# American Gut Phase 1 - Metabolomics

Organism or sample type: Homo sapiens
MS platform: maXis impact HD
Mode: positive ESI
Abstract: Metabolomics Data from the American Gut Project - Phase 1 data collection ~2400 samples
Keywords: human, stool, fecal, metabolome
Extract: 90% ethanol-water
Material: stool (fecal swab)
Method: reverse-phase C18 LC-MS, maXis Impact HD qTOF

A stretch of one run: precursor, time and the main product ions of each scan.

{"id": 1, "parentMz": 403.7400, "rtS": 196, "Mz": [89.060, 124.085, 133.087, 144.078, 151.065, 164.984, 166.090, 177.111, 188.101, 210.117, 217.106, 221.138, 232.132, 254.145, 261.138, 283.171, 395.224, 395.727], "height": [100, 14, 59, 40, 18, 15, 39, 54, 16, 16, 20, 20, 30, 18, 17, 16, 22, 14]}

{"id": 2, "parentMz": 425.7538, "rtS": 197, "Mz": [89.060, 133.086, 144.079, 166.091, 177.112, 188.103, 210.116, 221.138, 232.132, 254.141, 276.157, 403.203, 406.247, 407.258, 414.763, 417.241, 417.746, 418.246], "height": [100, 90, 33, 39, 41, 29, 28, 7, 15, 19, 10, 7, 8, 8, 11, 54, 25, 9]}

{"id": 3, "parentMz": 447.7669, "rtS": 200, "Mz": [89.060, 133.087, 144.077, 166.090, 177.114, 188.103, 189.107, 207.053, 210.120, 232.130, 251.091, 254.143, 428.256, 437.281, 437.788, 439.258, 439.751, 440.256], "height": [75, 100, 34, 56, 20, 25, 9, 12, 16, 38, 12, 10, 9, 11, 10, 27, 16, 9]}

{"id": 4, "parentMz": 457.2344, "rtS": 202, "Mz": [87.045, 89.061, 103.040, 131.073, 133.085, 168.055, 177.111, 188.102, 210.114, 222.021, 254.146, 342.700, 347.172, 423.267, 446.243, 446.743, 454.717, 457.235], "height": [5, 17, 8, 6, 16, 4, 11, 12, 5, 4, 7, 5, 4, 5, 4, 6, 6, 100]}

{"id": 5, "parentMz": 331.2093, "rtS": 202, "Mz": [112.026, 115.038, 121.017, 123.030, 142.082, 158.016, 160.108, 227.081, 253.114, 269.151, 273.087, 287.031, 308.089, 308.891, 312.103, 329.155, 329.199, 331.210], "height": [2, 5, 2, 2, 2, 3, 2, 2, 3, 2, 3, 2, 3, 2, 2, 8, 22, 100]}

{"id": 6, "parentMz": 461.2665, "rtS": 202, "Mz": [89.060, 90.063, 133.087, 144.077, 155.099, 166.092, 177.113, 178.114, 188.103, 199.126, 210.117, 221.138, 232.130, 265.168, 283.168, 437.243, 450.275, 461.264], "height": [100, 7, 88, 26, 17, 30, 40, 6, 20, 8, 11, 24, 9, 7, 7, 6, 6, 9]}

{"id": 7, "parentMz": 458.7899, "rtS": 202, "Mz": [87.045, 89.061, 124.082, 133.085, 134.090, 144.078, 155.094, 166.089, 168.102, 177.113, 188.104, 199.123, 210.115, 221.140, 232.140, 243.152, 265.161, 457.233], "height": [10, 81, 11, 100, 9, 22, 8, 30, 8, 69, 21, 7, 22, 47, 8, 11, 10, 50]}

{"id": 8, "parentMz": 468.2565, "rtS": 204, "Mz": [89.058, 103.039, 113.059, 133.085, 147.070, 166.091, 177.112, 188.105, 199.126, 221.141, 228.133, 232.133, 235.122, 240.109, 243.143, 254.145, 265.167, 461.263], "height": [100, 30, 15, 80, 12, 42, 36, 36, 26, 37, 14, 21, 15, 15, 17, 14, 15, 31]}

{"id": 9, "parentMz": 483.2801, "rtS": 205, "Mz": [89.060, 107.072, 133.086, 134.088, 144.077, 166.091, 177.111, 188.104, 199.125, 210.118, 221.139, 232.127, 254.145, 276.158, 480.245, 480.749, 481.262, 483.278], "height": [100, 11, 81, 13, 38, 28, 68, 28, 11, 47, 30, 18, 11, 10, 10, 11, 10, 12]}

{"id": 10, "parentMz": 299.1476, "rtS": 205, "Mz": [79.054, 128.110, 147.040, 164.984, 166.085, 177.094, 181.126, 190.092, 227.136, 231.094, 236.112, 236.998, 237.120, 255.163, 278.108, 283.148, 287.236, 299.148], "height": [4, 5, 6, 5, 5, 4, 5, 4, 4, 4, 4, 5, 5, 6, 6, 5, 4, 100]}

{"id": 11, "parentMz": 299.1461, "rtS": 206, "Mz": [121.100, 133.067, 134.065, 163.075, 165.025, 168.092, 180.100, 195.096, 203.078, 205.086, 233.067, 234.105, 239.095, 240.094, 243.176, 253.073, 273.134, 299.146], "height": [7, 13, 11, 6, 12, 6, 5, 9, 9, 7, 7, 8, 15, 8, 6, 8, 6, 100]}

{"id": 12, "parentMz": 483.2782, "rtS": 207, "Mz": [89.060, 90.063, 133.086, 134.087, 144.078, 166.088, 177.114, 178.115, 188.104, 195.092, 199.130, 210.116, 217.113, 221.138, 232.129, 276.151, 481.264, 483.278], "height": [100, 5, 58, 9, 21, 29, 47, 14, 26, 6, 13, 11, 6, 13, 7, 7, 8, 7]}

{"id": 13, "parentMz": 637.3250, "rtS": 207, "Mz": [164.070, 166.086, 199.125, 230.062, 269.142, 271.143, 285.166, 343.166, 344.173, 345.179, 469.252, 512.243, 513.236, 554.188, 587.568, 634.334, 635.315, 637.325], "height": [5, 7, 6, 6, 5, 6, 7, 42, 100, 28, 20, 8, 5, 5, 5, 5, 6, 49]}

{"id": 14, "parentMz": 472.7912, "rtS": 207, "Mz": [80.053, 89.060, 102.069, 104.039, 124.080, 131.073, 133.085, 155.099, 177.115, 182.100, 184.099, 188.106, 195.127, 199.124, 221.139, 249.099, 277.097, 293.113], "height": [14, 62, 25, 9, 20, 14, 100, 26, 47, 9, 12, 10, 10, 14, 34, 9, 12, 10]}

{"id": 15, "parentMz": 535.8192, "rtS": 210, "Mz": [89.060, 133.088, 144.078, 166.089, 177.110, 180.102, 188.101, 210.118, 217.107, 221.136, 232.129, 240.122, 254.146, 276.157, 525.335, 527.307, 527.806, 528.306], "height": [100, 75, 25, 49, 43, 24, 20, 42, 20, 21, 36, 17, 22, 43, 23, 92, 44, 22]}

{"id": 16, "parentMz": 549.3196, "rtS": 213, "Mz": [87.047, 89.060, 90.064, 103.033, 133.087, 155.099, 166.089, 175.095, 177.111, 188.104, 199.124, 210.120, 221.141, 232.131, 254.143, 538.824, 545.792, 547.331], "height": [15, 89, 19, 13, 100, 13, 41, 15, 61, 25, 16, 36, 26, 15, 15, 13, 14, 13]}

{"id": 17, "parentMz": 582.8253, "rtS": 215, "Mz": [89.061, 133.086, 166.091, 177.113, 188.105, 221.136, 232.131, 254.138, 263.146, 284.134, 305.157, 571.334, 571.833, 579.313, 579.850, 580.346, 580.852, 582.827], "height": [23, 31, 14, 11, 8, 8, 15, 8, 6, 6, 6, 15, 15, 8, 30, 18, 11, 100]}

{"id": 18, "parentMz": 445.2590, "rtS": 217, "Mz": [89.060, 177.116, 195.977, 199.132, 283.173, 307.169, 309.136, 325.151, 337.658, 381.245, 385.204, 425.232, 427.254, 428.253, 438.256, 443.187, 443.226, 445.264], "height": [11, 15, 10, 13, 10, 10, 12, 15, 11, 11, 10, 10, 20, 9, 11, 18, 14, 100]}

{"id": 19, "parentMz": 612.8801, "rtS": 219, "Mz": [89.060, 133.085, 144.079, 177.111, 188.107, 221.142, 231.118, 232.133, 285.168, 287.144, 298.175, 343.166, 344.171, 345.180, 468.250, 469.255, 593.330, 611.340], "height": [55, 100, 12, 51, 17, 17, 10, 11, 12, 14, 12, 23, 29, 13, 54, 12, 40, 60]}

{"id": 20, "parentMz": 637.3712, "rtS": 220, "Mz": [89.061, 90.064, 113.059, 131.067, 133.086, 144.075, 166.088, 177.113, 188.109, 208.143, 232.136, 243.153, 254.142, 276.153, 634.337, 634.844, 635.326, 637.373], "height": [61, 7, 10, 7, 100, 15, 20, 36, 11, 10, 13, 13, 24, 14, 17, 7, 7, 10]}

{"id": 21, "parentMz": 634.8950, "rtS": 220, "Mz": [89.061, 115.079, 124.082, 133.085, 134.088, 177.112, 188.105, 195.100, 210.108, 221.142, 243.152, 254.142, 276.160, 511.231, 611.327, 613.329, 633.337, 634.900], "height": [94, 20, 20, 100, 21, 74, 27, 18, 14, 63, 38, 16, 18, 13, 22, 17, 82, 32]}

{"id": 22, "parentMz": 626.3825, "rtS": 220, "Mz": [89.059, 124.082, 133.088, 155.098, 177.112, 199.127, 221.140, 227.924, 245.939, 267.945, 269.932, 289.944, 541.009, 593.334, 622.024, 623.034, 623.868, 624.031], "height": [14, 6, 15, 5, 15, 11, 7, 4, 4, 4, 4, 4, 6, 4, 6, 100, 5, 26]}

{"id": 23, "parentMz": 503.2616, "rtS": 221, "Mz": [89.059, 134.092, 159.035, 164.071, 191.146, 219.779, 224.134, 253.156, 258.085, 318.255, 335.677, 392.652, 429.265, 482.280, 487.271, 491.739, 501.233, 503.261], "height": [2, 1, 1, 1, 2, 1, 1, 1, 1, 1, 1, 1, 1, 1, 1, 1, 1, 100]}

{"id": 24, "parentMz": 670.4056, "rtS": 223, "Mz": [87.040, 89.061, 131.070, 133.087, 144.069, 175.104, 177.113, 200.128, 210.121, 221.139, 232.134, 251.154, 359.154, 643.255, 659.404, 667.906, 668.403, 668.895], "height": [19, 100, 20, 92, 18, 27, 33, 24, 16, 53, 17, 19, 23, 15, 16, 31, 49, 21]}

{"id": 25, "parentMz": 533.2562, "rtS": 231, "Mz": [89.062, 132.927, 133.085, 144.078, 161.052, 166.093, 177.113, 185.121, 210.116, 221.122, 233.789, 237.046, 265.149, 266.173, 436.219, 527.989, 531.279, 533.254], "height": [14, 6, 23, 5, 4, 5, 23, 5, 10, 7, 4, 4, 5, 4, 7, 4, 6, 100]}

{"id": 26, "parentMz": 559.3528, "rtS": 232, "Mz": [89.060, 125.096, 133.088, 197.117, 215.128, 216.131, 259.154, 303.180, 304.185, 347.210, 523.313, 541.324, 542.324, 559.353], "height": [7, 3, 5, 4, 100, 3, 11, 16, 4, 4, 13, 20, 4, 10]}

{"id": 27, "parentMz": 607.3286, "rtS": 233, "Mz": [89.062, 117.090, 133.086, 180.102, 181.104, 216.131, 221.140, 228.132, 301.156, 303.172, 304.177, 305.186, 482.227, 587.366, 604.380, 604.746, 605.355, 607.330], "height": [2, 1, 2, 11, 2, 2, 2, 1, 1, 8, 2, 1, 2, 1, 3, 1, 2, 100]}

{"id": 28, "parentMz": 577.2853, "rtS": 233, "Mz": [127.048, 131.003, 133.083, 166.095, 175.095, 240.123, 244.115, 246.200, 246.977, 331.204, 375.199, 449.100, 519.267, 560.625, 574.335, 574.381, 575.295, 577.283], "height": [4, 7, 5, 5, 4, 4, 4, 5, 5, 4, 5, 4, 9, 6, 5, 4, 4, 100]}

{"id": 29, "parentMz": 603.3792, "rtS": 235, "Mz": [89.059, 125.097, 126.101, 133.088, 180.102, 215.128, 216.132, 259.156, 260.141, 303.178, 347.205, 567.333, 568.335, 585.352, 586.367, 601.345, 601.671, 603.381], "height": [11, 3, 4, 11, 9, 100, 18, 15, 3, 21, 5, 17, 5, 19, 7, 10, 5, 19]}

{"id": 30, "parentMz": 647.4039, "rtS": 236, "Mz": [89.060, 133.086, 197.119, 215.096, 215.128, 216.132, 241.142, 259.156, 260.156, 303.181, 347.205, 463.253, 611.329, 611.372, 629.369, 647.404], "height": [15, 16, 7, 4, 100, 10, 4, 12, 5, 12, 8, 6, 4, 6, 11, 19]}

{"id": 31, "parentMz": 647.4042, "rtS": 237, "Mz": [89.060, 133.084, 197.120, 215.128, 216.131, 241.141, 259.154, 260.157, 303.178, 347.208, 391.227, 435.258, 611.358, 612.365, 629.373, 647.396], "height": [10, 9, 5, 100, 15, 5, 18, 4, 5, 8, 4, 3, 13, 5, 16, 16]}

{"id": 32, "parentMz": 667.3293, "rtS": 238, "Mz": [129.091, 133.085, 159.119, 168.110, 188.104, 199.094, 290.162, 295.174, 321.131, 351.189, 352.169, 364.142, 393.214, 465.206, 472.573, 643.121, 665.335, 667.331], "height": [9, 8, 6, 9, 8, 5, 6, 5, 5, 6, 5, 6, 6, 7, 7, 6, 100, 36]}

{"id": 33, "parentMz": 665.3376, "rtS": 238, "Mz": [115.074, 124.081, 177.108, 185.116, 238.918, 343.121, 353.195, 376.225, 402.243, 405.190, 406.175, 527.171, 529.366, 595.171, 661.363, 662.389, 663.351, 665.334], "height": [6, 6, 13, 6, 6, 6, 6, 6, 7, 6, 6, 6, 6, 6, 6, 9, 13, 100]}

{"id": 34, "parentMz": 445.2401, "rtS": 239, "Mz": [89.058, 149.032, 156.105, 161.135, 177.112, 180.106, 193.120, 199.149, 221.123, 234.945, 395.175, 409.177, 428.316, 429.244, 429.320, 430.335, 443.184, 445.241], "height": [6, 8, 7, 7, 7, 7, 5, 7, 6, 6, 6, 6, 22, 9, 13, 48, 8, 100]}

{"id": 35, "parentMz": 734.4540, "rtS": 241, "Mz": [89.059, 133.085, 177.111, 197.120, 215.128, 216.134, 241.143, 259.153, 265.120, 303.178, 347.204, 435.249, 465.126, 699.422, 717.428, 734.460], "height": [13, 12, 5, 5, 100, 16, 4, 15, 3, 13, 6, 3, 3, 9, 3, 63]}

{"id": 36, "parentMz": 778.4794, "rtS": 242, "Mz": [89.057, 133.086, 177.114, 197.116, 215.128, 216.133, 221.141, 259.154, 260.158, 303.177, 304.177, 347.205, 348.214, 391.231, 505.307, 604.506, 761.457, 778.487], "height": [6, 11, 6, 7, 100, 19, 4, 18, 14, 14, 4, 11, 8, 5, 5, 4, 10, 61]}

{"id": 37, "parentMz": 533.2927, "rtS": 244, "Mz": [89.061, 102.068, 117.089, 133.087, 140.067, 175.155, 180.106, 300.237, 324.146, 377.209, 391.735, 438.240, 440.756, 449.161, 482.146, 518.264, 531.333, 533.292], "height": [29, 6, 6, 11, 5, 5, 6, 6, 5, 5, 5, 5, 8, 6, 6, 5, 6, 100]}

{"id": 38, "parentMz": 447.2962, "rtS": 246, "Mz": [77.044, 161.137, 193.051, 204.971, 215.130, 237.068, 269.122, 322.081, 351.213, 361.200, 393.205, 427.244, 428.316, 429.122, 429.322, 430.338, 431.328, 447.292], "height": [3, 5, 4, 3, 9, 5, 3, 3, 3, 4, 4, 5, 20, 4, 5, 10, 4, 100]}

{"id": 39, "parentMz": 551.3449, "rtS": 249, "Mz": [89.059, 197.106, 199.132, 200.136, 224.129, 225.137, 240.161, 274.108, 285.160, 299.175, 300.183, 301.185, 424.264, 425.268, 426.273, 548.319, 549.344, 551.343], "height": [8, 9, 89, 19, 8, 15, 8, 8, 10, 54, 91, 31, 14, 18, 8, 26, 100, 19]}

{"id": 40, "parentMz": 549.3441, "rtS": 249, "Mz": [155.107, 199.133, 200.142, 225.137, 243.162, 270.134, 283.150, 298.163, 299.175, 300.183, 301.187, 424.257, 425.273, 426.269, 547.284, 547.316, 547.367, 549.341], "height": [6, 42, 5, 9, 6, 5, 5, 5, 64, 100, 18, 10, 18, 12, 10, 20, 5, 86]}

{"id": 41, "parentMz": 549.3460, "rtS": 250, "Mz": [89.063, 110.914, 197.109, 199.134, 225.135, 226.148, 243.165, 287.181, 299.175, 300.183, 301.186, 383.123, 424.257, 425.266, 426.271, 547.284, 547.339, 549.344], "height": [5, 3, 4, 30, 4, 5, 7, 3, 49, 67, 10, 3, 12, 18, 11, 10, 6, 100]}

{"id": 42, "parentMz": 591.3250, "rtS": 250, "Mz": [87.038, 89.061, 172.154, 177.110, 199.133, 249.156, 299.139, 345.177, 348.212, 420.228, 464.218, 465.225, 466.235, 467.238, 545.193, 588.386, 589.255, 591.330], "height": [4, 7, 9, 5, 19, 4, 35, 5, 4, 7, 4, 5, 52, 13, 4, 7, 4, 100]}

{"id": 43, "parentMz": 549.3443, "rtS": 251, "Mz": [173.119, 199.133, 225.139, 227.153, 241.168, 271.139, 288.945, 299.175, 300.182, 301.182, 302.192, 424.253, 424.269, 425.265, 547.242, 547.295, 547.349, 549.340], "height": [8, 14, 12, 7, 12, 7, 7, 82, 98, 14, 7, 8, 10, 21, 8, 9, 9, 100]}

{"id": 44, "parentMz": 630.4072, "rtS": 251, "Mz": [87.042, 89.060, 133.089, 160.122, 167.026, 199.132, 200.140, 220.072, 229.145, 249.040, 385.177, 496.243, 507.526, 529.729, 553.130, 595.360, 627.293, 630.410], "height": [6, 12, 10, 6, 6, 100, 9, 5, 8, 5, 5, 5, 6, 5, 6, 5, 5, 53]}

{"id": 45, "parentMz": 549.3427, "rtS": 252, "Mz": [141.949, 149.011, 199.134, 210.114, 225.136, 227.155, 251.094, 285.151, 299.175, 300.184, 301.181, 424.265, 425.261, 426.275, 531.352, 547.272, 547.355, 549.344], "height": [7, 6, 6, 7, 8, 8, 5, 6, 100, 99, 15, 9, 9, 8, 7, 6, 9, 86]}

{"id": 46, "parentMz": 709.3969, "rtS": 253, "Mz": [81.032, 113.058, 138.091, 285.160, 301.123, 375.129, 437.172, 452.193, 457.068, 507.278, 517.796, 582.371, 620.872, 622.053, 627.331, 706.777, 707.471, 709.397], "height": [5, 5, 6, 4, 5, 5, 9, 5, 5, 5, 5, 4, 5, 7, 5, 5, 6, 100]}

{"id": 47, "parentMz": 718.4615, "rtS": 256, "Mz": [87.036, 119.088, 133.084, 173.124, 177.107, 197.157, 199.134, 200.130, 204.893, 333.181, 360.227, 361.032, 401.118, 490.260, 492.956, 607.128, 665.399, 718.452], "height": [12, 12, 12, 25, 16, 14, 100, 12, 10, 12, 11, 11, 10, 13, 19, 11, 10, 61]}

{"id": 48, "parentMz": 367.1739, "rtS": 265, "Mz": [97.104, 98.059, 132.012, 156.014, 163.111, 187.153, 200.064, 247.130, 276.155, 279.132, 300.058, 307.148, 308.160, 318.122, 322.173, 325.195, 347.202, 367.176], "height": [7, 5, 24, 7, 8, 8, 6, 8, 6, 7, 5, 23, 13, 6, 10, 8, 6, 100]}

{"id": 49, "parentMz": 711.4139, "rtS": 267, "Mz": [143.103, 239.080, 241.082, 256.099, 293.180, 360.113, 385.094, 386.094, 450.885, 484.224, 634.970, 647.968, 673.442, 707.471, 709.318, 709.378, 709.418, 711.418], "height": [3, 2, 2, 2, 3, 2, 2, 3, 3, 2, 2, 2, 2, 3, 2, 2, 2, 100]}

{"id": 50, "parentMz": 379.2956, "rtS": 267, "Mz": [81.069, 133.032, 134.099, 142.085, 154.099, 167.028, 176.116, 203.097, 273.185, 290.216, 319.145, 320.156, 344.269, 359.089, 361.289, 362.287, 377.134, 379.299], "height": [12, 11, 12, 13, 12, 11, 12, 11, 26, 18, 28, 18, 13, 10, 67, 35, 11, 100]}

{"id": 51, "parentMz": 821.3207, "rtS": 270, "Mz": [121.062, 130.999, 149.026, 170.107, 291.102, 310.893, 357.161, 357.191, 382.243, 423.121, 488.300, 576.968, 593.329, 718.128, 751.237, 775.592, 807.437, 821.325], "height": [14, 7, 14, 9, 10, 12, 7, 9, 9, 7, 8, 8, 9, 9, 10, 9, 8, 100]}

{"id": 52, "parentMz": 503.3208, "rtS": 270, "Mz": [89.060, 165.105, 171.080, 176.132, 195.012, 219.147, 227.130, 233.172, 239.099, 249.133, 338.146, 342.211, 381.183, 385.868, 403.140, 444.170, 500.316, 503.321], "height": [7, 7, 8, 6, 9, 7, 6, 6, 8, 8, 7, 8, 6, 7, 6, 9, 9, 100]}

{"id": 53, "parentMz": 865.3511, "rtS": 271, "Mz": [125.096, 149.030, 160.117, 169.021, 173.130, 207.101, 226.866, 266.967, 312.186, 391.126, 413.999, 427.244, 429.123, 495.255, 583.298, 767.246, 801.012, 865.345], "height": [8, 9, 8, 8, 9, 8, 8, 8, 8, 9, 10, 10, 15, 11, 10, 12, 11, 100]}

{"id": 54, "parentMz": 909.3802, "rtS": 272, "Mz": [181.161, 211.138, 237.075, 269.161, 355.119, 391.396, 423.012, 547.093, 614.189, 629.294, 668.268, 754.379, 773.039, 791.849, 792.440, 814.179, 907.287, 909.374], "height": [11, 11, 13, 11, 9, 9, 10, 10, 10, 12, 9, 12, 10, 9, 9, 10, 11, 100]}

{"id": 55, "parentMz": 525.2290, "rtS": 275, "Mz": [81.068, 89.062, 145.100, 146.106, 147.121, 199.125, 203.145, 221.165, 229.138, 323.011, 343.184, 345.175, 405.195, 417.705, 465.200, 503.211, 523.228, 525.225], "height": [11, 17, 15, 13, 10, 12, 15, 12, 11, 11, 11, 27, 14, 10, 11, 13, 30, 100]}

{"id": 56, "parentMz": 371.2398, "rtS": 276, "Mz": [87.049, 95.089, 131.004, 131.084, 135.088, 172.134, 177.120, 183.104, 237.148, 244.222, 247.176, 309.161, 347.129, 353.248, 365.012, 367.136, 369.221, 371.244], "height": [10, 8, 10, 8, 8, 9, 15, 9, 14, 8, 9, 14, 8, 12, 11, 10, 11, 100]}

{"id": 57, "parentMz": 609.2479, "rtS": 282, "Mz": [89.060, 122.070, 141.067, 143.085, 169.095, 218.109, 389.028, 430.514, 477.031, 489.210, 525.296, 549.235, 550.293, 560.569, 607.225, 607.362, 607.409, 609.251], "height": [16, 10, 11, 15, 15, 12, 10, 11, 12, 16, 11, 24, 12, 10, 14, 19, 16, 100]}

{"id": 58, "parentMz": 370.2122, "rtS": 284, "Mz": [79.056, 88.038, 122.027, 132.011, 140.068, 146.030, 182.103, 191.114, 204.104, 210.921, 253.117, 275.149, 279.137, 310.186, 311.189, 324.203, 326.187, 346.084], "height": [18, 19, 23, 100, 15, 15, 16, 26, 15, 16, 16, 20, 18, 92, 31, 51, 20, 22]}

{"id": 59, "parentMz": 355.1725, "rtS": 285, "Mz": [81.070, 107.959, 117.067, 133.064, 136.927, 159.031, 172.141, 194.109, 198.104, 212.164, 217.099, 295.155, 302.225, 335.221, 337.018, 337.225, 353.193, 355.173], "height": [8, 9, 8, 8, 7, 8, 7, 14, 9, 8, 11, 8, 8, 7, 9, 7, 9, 100]}

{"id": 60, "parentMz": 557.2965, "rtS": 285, "Mz": [79.056, 87.047, 115.064, 117.092, 131.071, 142.026, 175.136, 181.103, 183.107, 212.022, 222.071, 229.162, 273.198, 435.195, 516.151, 539.462, 555.314, 557.296], "height": [4, 5, 4, 11, 7, 5, 6, 4, 4, 4, 4, 4, 4, 4, 4, 5, 4, 100]}

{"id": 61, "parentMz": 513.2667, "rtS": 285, "Mz": [81.068, 117.057, 162.096, 165.161, 170.130, 171.135, 303.097, 309.220, 335.240, 389.080, 393.085, 395.167, 407.119, 456.866, 481.060, 511.255, 511.299, 513.272], "height": [9, 5, 5, 6, 7, 5, 5, 6, 6, 6, 6, 7, 6, 5, 7, 10, 6, 100]}

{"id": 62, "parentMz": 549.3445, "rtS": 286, "Mz": [81.069, 134.094, 177.115, 180.102, 181.112, 215.127, 246.175, 255.151, 256.155, 257.167, 267.168, 289.091, 305.184, 335.191, 418.328, 422.248, 547.339, 549.349], "height": [11, 19, 11, 100, 16, 11, 11, 18, 22, 63, 11, 11, 30, 12, 13, 14, 33, 13]}

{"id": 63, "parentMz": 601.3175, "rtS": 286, "Mz": [95.089, 131.083, 133.098, 161.135, 227.146, 233.959, 269.215, 305.170, 390.894, 394.660, 458.275, 521.299, 539.250, 564.805, 598.374, 599.269, 599.359, 601.317], "height": [4, 7, 6, 4, 6, 4, 4, 4, 5, 6, 4, 5, 4, 5, 4, 13, 6, 100]}

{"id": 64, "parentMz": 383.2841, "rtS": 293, "Mz": [133.085, 171.138, 172.141, 365.254], "height": [4, 100, 10, 13]}

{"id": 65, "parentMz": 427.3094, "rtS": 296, "Mz": [171.138, 172.142, 409.280, 410.286], "height": [100, 10, 11, 4]}

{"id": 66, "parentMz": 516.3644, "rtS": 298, "Mz": [89.059, 133.086, 171.138, 172.141, 497.333, 498.336, 514.360], "height": [3, 4, 100, 10, 18, 4, 19]}

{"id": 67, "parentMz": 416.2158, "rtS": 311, "Mz": [119.086, 120.089, 133.064, 135.080, 281.134], "height": [100, 13, 4, 17, 4]}

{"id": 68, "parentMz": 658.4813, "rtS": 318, "Mz": [99.083, 101.096, 117.091, 124.081, 175.134, 176.135, 231.162, 233.177, 291.213, 299.218, 343.133, 349.255, 350.261, 357.157, 595.294, 655.318, 656.301, 656.343], "height": [11, 14, 100, 8, 88, 10, 12, 44, 17, 9, 17, 23, 11, 13, 10, 16, 14, 10]}

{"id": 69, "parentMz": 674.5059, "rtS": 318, "Mz": [117.093, 133.088, 147.120, 175.140, 349.260, 357.146, 420.671, 495.270, 497.276, 501.286, 528.239, 544.621, 567.933, 573.357, 591.378, 657.488, 671.380, 674.509], "height": [63, 62, 69, 37, 55, 51, 45, 45, 44, 37, 45, 48, 47, 43, 43, 42, 43, 100]}

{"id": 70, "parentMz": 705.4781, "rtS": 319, "Mz": [101.063, 117.074, 135.114, 185.156, 221.159, 243.129, 269.190, 277.094, 293.230, 340.285, 349.189, 357.280, 358.287, 405.168, 407.297, 593.318, 604.384, 643.335], "height": [12, 10, 13, 56, 12, 11, 13, 13, 10, 11, 12, 100, 38, 19, 12, 12, 11, 12]}

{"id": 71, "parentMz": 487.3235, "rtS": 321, "Mz": [109.105, 117.074, 121.104, 133.101, 147.119, 175.146, 203.156, 240.988, 247.164, 293.215, 406.171, 417.159, 460.206, 461.186, 479.195, 485.255, 485.305, 487.325], "height": [7, 7, 7, 17, 8, 10, 7, 10, 12, 13, 8, 7, 7, 28, 14, 10, 26, 100]}

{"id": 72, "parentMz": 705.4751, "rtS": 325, "Mz": [149.134, 161.131, 201.164, 337.253, 339.269, 355.264, 356.269, 357.279, 358.282, 373.274, 374.273, 375.293], "height": [4, 3, 5, 6, 6, 17, 5, 100, 22, 16, 3, 5]}

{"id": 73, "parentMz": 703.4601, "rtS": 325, "Mz": [135.116, 147.116, 215.178, 221.154, 225.166, 247.168, 285.183, 337.254, 338.256, 339.269, 345.207, 355.263, 356.269, 357.279, 358.281, 373.273, 374.279, 375.287], "height": [7, 7, 7, 8, 9, 6, 6, 22, 7, 8, 8, 63, 16, 100, 16, 64, 14, 10]}

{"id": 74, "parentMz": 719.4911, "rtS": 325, "Mz": [119.087, 147.118, 213.164, 215.182, 225.164, 285.186, 337.252, 338.255, 355.262, 356.263, 357.278, 358.283, 373.275, 374.277, 375.282, 408.312, 410.328, 645.319], "height": [5, 5, 5, 8, 12, 9, 13, 5, 52, 13, 100, 24, 43, 12, 8, 6, 5, 5]}
